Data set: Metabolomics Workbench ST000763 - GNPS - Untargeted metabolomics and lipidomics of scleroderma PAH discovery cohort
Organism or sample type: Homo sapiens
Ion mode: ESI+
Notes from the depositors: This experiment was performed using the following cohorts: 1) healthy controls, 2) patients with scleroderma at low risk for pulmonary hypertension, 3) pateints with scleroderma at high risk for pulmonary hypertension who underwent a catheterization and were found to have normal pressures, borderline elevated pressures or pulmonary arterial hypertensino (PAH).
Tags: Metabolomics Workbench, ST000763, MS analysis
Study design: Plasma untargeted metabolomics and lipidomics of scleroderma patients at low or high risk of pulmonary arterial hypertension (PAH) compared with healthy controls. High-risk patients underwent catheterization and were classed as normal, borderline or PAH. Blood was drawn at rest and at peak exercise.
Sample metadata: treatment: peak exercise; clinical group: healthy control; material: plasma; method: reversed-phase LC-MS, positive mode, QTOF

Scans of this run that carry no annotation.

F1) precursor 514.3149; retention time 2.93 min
strong (>30%): 514.3155
medium (5-30%): 100.1122 415.2108 461.4046
weak (<5%): 119.0834 135.0788 281.1376 133.0672 497.4259 479.3999

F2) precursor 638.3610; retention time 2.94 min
strong (>30%): 638.3600
medium (5-30%): 100.1129 582.2488 553.2505 159.0791 603.4830
weak (<5%): 581.2352 518.3391 585.4822 539.2642

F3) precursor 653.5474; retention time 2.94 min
strong (>30%): 653.5480
medium (5-30%): 59.0625 636.3436 593.3293
weak (<5%): 184.0726 593.4479 100.1115 59.0690 593.4922 123.0897

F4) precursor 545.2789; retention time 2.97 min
strong (>30%): 435.1697 545.2784 229.0007
medium (5-30%): 183.0408 379.1074

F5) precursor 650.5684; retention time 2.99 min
strong (>30%): 650.5683
medium (5-30%): 100.1135 370.1857 184.0748
weak (<5%): 632.3804 590.4240 573.3840 352.1719 370.1977 334.1706

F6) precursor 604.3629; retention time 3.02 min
strong (>30%): 604.3625
medium (5-30%): 587.3272 74.0980 531.2643
weak (<5%): 484.1824 119.0876 88.1115 435.1752 324.2759 452.2105

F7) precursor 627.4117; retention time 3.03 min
strong (>30%): 219.1739 627.4114
medium (5-30%): 610.4141 434.3782 610.3828
weak (<5%): 167.0714

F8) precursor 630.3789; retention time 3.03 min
strong (>30%): 630.3771 531.2731
medium (5-30%): 100.1130 119.0856 397.1996 263.1284
weak (<5%): 411.1800 133.0650 307.1177

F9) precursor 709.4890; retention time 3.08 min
strong (>30%): 608.4960 323.2251 668.5231 324.2275
medium (5-30%): 649.4340 607.4926 365.3256 673.5291 100.1119 649.5403

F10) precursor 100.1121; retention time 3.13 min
strong (>30%): 55.0578 83.0873 100.1140
weak (<5%): 53.0422

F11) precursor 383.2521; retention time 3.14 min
strong (>30%): 323.2258 383.2536

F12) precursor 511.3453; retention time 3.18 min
strong (>30%): 59.0634
medium (5-30%): 184.0710 493.3526 451.2878 391.2544 476.3690 451.2188 185.0740 100.1124 390.2517

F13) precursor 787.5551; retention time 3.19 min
strong (>30%): 787.5649 443.2633
medium (5-30%): 727.5386 309.2106 667.5154 653.5074 443.3450 635.4937
weak (<5%): 383.2436 184.0723

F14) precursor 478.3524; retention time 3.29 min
strong (>30%): 88.1131
medium (5-30%): 88.0764

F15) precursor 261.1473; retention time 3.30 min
strong (>30%): 98.9756
medium (5-30%): 158.9973 99.9790 160.0368 201.0605 140.0004 160.0004 159.0361 177.0782 200.0619

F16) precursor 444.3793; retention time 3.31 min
strong (>30%): 444.3806 59.0630
medium (5-30%): 324.2240 399.2353 100.1115 315.1771
weak (<5%): 323.2236 427.3418 384.2654 384.3373

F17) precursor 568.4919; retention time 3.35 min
strong (>30%): 533.4548 568.4856 551.4674 515.4464 497.4316
medium (5-30%): 279.2320 265.2136 487.4503
weak (<5%): 100.1114 88.1128

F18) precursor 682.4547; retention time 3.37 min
strong (>30%): 637.3398 682.4527
medium (5-30%): 581.2748 59.0629 665.3439 353.1870
weak (<5%): 531.2737

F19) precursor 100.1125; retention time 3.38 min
strong (>30%): 55.0581 83.0874 100.1138
weak (<5%): 53.0427

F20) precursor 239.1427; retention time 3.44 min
strong (>30%): 239.1401
medium (5-30%): 197.0926 155.0481 163.0746 170.0811 110.0207 197.1278 127.0526 105.0335 155.0887

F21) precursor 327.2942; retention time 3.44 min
strong (>30%): 98.9841 251.0015 174.9914 100.1123
medium (5-30%): 153.0712 310.1811 215.0260 251.0488 152.0614 215.1405

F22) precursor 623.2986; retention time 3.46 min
strong (>30%): 623.3027
medium (5-30%): 59.0629
weak (<5%): 563.1562 563.2271 570.3771 563.2038 280.2451 184.0746 605.5064 100.1219

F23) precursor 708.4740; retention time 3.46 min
strong (>30%): 708.4757
medium (5-30%): 184.0720
weak (<5%): 648.3204 612.3886 413.2630 645.4433 593.5276

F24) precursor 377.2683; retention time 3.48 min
strong (>30%): 256.9649 377.2704 149.0228
medium (5-30%): 247.1335 261.1458 57.0733 335.1642 294.1571
weak (<5%): 98.9764 317.0255

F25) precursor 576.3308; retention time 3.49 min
strong (>30%): 531.2766 576.3327
medium (5-30%): 119.0849 397.2051 559.4760 133.0655 411.1795 559.4548 477.3487
weak (<5%): 558.4579

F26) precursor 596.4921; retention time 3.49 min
strong (>30%): 561.4864 596.4973 543.4747 579.4958
medium (5-30%): 525.4621 100.1125 279.2298
weak (<5%): 515.4851 578.4744

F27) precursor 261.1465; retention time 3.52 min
strong (>30%): 98.9752 201.0207 160.0337
medium (5-30%): 159.0334 141.0043 99.9757 159.9999 140.0022 219.0937 201.0650

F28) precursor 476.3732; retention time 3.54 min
strong (>30%): 476.3686 100.1132
medium (5-30%): 459.2820 393.2172 377.2845 177.1146
weak (<5%): 459.2620 221.0975 83.0840 420.2409

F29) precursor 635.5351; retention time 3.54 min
strong (>30%): 635.5356
medium (5-30%): 59.0641 575.3970 579.2521 355.2136 575.3489
weak (<5%): 397.1949

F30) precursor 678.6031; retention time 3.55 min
strong (>30%): 678.5994
medium (5-30%): 100.1123 618.4456 184.0740
weak (<5%): 618.4141 618.3816 661.4432 660.5124 580.5344 661.3306

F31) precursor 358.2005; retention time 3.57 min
strong (>30%): 341.0930 256.9640
medium (5-30%): 358.1984 298.3101 313.1432
weak (<5%): 341.1340 165.0681 91.0573 297.9915 152.0625

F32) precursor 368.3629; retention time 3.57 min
strong (>30%): 368.3620 59.0631
medium (5-30%): 88.1150 326.1979 183.0801 267.1252
weak (<5%): 179.1795 100.1143 351.3322 281.1582

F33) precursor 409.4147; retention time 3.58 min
strong (>30%): 149.0228 392.2870 100.1129 150.0266 409.4117
medium (5-30%): 167.0319 168.0371 280.1630 279.1523 349.2395

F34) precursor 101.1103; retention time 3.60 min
strong (>30%): 101.1137 84.0907
medium (5-30%): 56.0607 59.0636 55.0571
weak (<5%): 83.0876 60.0457

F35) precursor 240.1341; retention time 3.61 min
strong (>30%): 240.1347 127.0867
medium (5-30%): 85.0408 198.1269 195.1226 198.0833 223.1449
weak (<5%): 177.0516 180.9783 139.0882

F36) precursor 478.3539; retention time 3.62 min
strong (>30%): 88.1133
medium (5-30%): 88.0766

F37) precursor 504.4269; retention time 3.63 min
strong (>30%): 428.3634 446.3773 487.2734 504.4304
medium (5-30%): 100.1145 337.2099 187.1512 324.2213 88.1147 327.2530

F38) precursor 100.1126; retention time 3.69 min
strong (>30%): 55.0575 83.0876 100.1142
weak (<5%): 53.0419

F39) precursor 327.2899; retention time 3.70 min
strong (>30%): 98.9846 174.9915 250.9977 327.2868 100.1133
medium (5-30%): 233.0371 215.0240 310.3072 309.2751 153.0709

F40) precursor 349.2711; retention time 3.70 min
strong (>30%): 349.2713
medium (5-30%): 307.1688 266.1655
weak (<5%): 88.1132 332.2966 98.9824 265.1642 252.9957 139.0079 223.1556

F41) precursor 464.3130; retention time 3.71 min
strong (>30%): 447.2882 74.0979 464.3138
medium (5-30%): 423.3243 165.0912 429.3789 181.0275 88.1155 431.0873
weak (<5%): 280.1382

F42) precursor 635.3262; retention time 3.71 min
strong (>30%): 635.3253
medium (5-30%): 579.2576 523.2012 467.1379
weak (<5%): 361.0964 219.1755 271.2086 59.0638 163.1085 305.0301

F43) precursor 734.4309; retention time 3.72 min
strong (>30%): 734.4255
medium (5-30%): 635.3254 616.1708
weak (<5%): 100.1116 674.2282 579.2609 523.1932 219.1747 184.0712 467.1268

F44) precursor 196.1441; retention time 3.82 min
strong (>30%): 154.9767 113.9495 196.1419
medium (5-30%): 154.0959 137.0363 112.0505 69.9616 71.9411 54.9395 154.1046

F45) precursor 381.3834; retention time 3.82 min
strong (>30%): 381.3862
medium (5-30%): 298.1393 339.1755 298.1756 260.9597 364.3146 321.0054 297.1689 282.1530 88.1145

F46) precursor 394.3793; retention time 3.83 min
strong (>30%): 394.3768 59.0633
medium (5-30%): 151.0274 377.3271 150.0279 311.2016 149.0204 195.1198 281.1643 100.1127

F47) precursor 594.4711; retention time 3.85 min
strong (>30%): 594.4758 559.4707 279.2293 577.4816
medium (5-30%): 541.4589 577.3815 100.1121 523.4557 477.3962 534.3499

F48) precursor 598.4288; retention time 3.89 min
strong (>30%): 598.4228 581.5112 563.5002
medium (5-30%): 545.4950 527.4798 405.3727
weak (<5%): 318.1781 509.4717 581.4180 317.1802

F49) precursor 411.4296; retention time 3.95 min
strong (>30%): 100.1128 411.4269
medium (5-30%): 393.2753 88.1136 88.0806 150.0249 393.3713 83.0881 352.2245 59.0636

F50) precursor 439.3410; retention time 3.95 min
strong (>30%): 439.3371
medium (5-30%): 351.3281 315.3109 333.3161 395.3529 317.3121 352.1953 421.3283 88.1167 398.2851

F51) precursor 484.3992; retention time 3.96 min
strong (>30%): 484.4001
medium (5-30%): 449.4077 323.2184 324.2365
weak (<5%): 443.3508 431.3898 88.1182 364.2654 100.1130 271.2873

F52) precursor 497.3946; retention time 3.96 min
strong (>30%): 497.3967
medium (5-30%): 59.0634 184.0749
weak (<5%): 480.3907 397.2845 284.1714 100.1101 283.1813

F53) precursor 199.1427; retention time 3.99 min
strong (>30%): 199.1448 98.9749 157.0974 158.0140
medium (5-30%): 157.9716 98.9625 140.0035 138.9651 116.9473 97.9911

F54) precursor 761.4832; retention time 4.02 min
strong (>30%): 761.4828 219.1741
medium (5-30%): 744.4545
weak (<5%): 688.3935 179.1065

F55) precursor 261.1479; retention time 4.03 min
strong (>30%): 98.9758 160.0369 140.0016 99.9800 201.0545
medium (5-30%): 159.9996 158.9895 220.0516 159.0325 141.0084

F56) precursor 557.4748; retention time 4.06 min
strong (>30%): 465.4317 521.3995 372.2317 371.2296 540.4409 437.4311
medium (5-30%): 133.0827 177.1082 315.1447 167.0785

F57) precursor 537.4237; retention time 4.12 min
strong (>30%): 537.4232
medium (5-30%): 59.0629 477.3340
weak (<5%): 385.3019 433.2979 477.3073 417.2959 417.2617 281.0517 477.1761

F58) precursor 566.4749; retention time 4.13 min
strong (>30%): 369.3525 479.3724
medium (5-30%): 88.1128 461.3659 419.3632 548.4366
weak (<5%): 321.2468

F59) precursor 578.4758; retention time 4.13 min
strong (>30%): 578.4825 479.3709 561.4885
medium (5-30%): 543.4776 419.3513 461.3665 100.1126 525.4601
weak (<5%): 449.3658 279.2362

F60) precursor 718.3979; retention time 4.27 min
strong (>30%): 718.3977
medium (5-30%): 184.0724 464.3365 463.3367 100.1127
weak (<5%): 619.1942 701.2253 617.1704 185.0809 700.5518
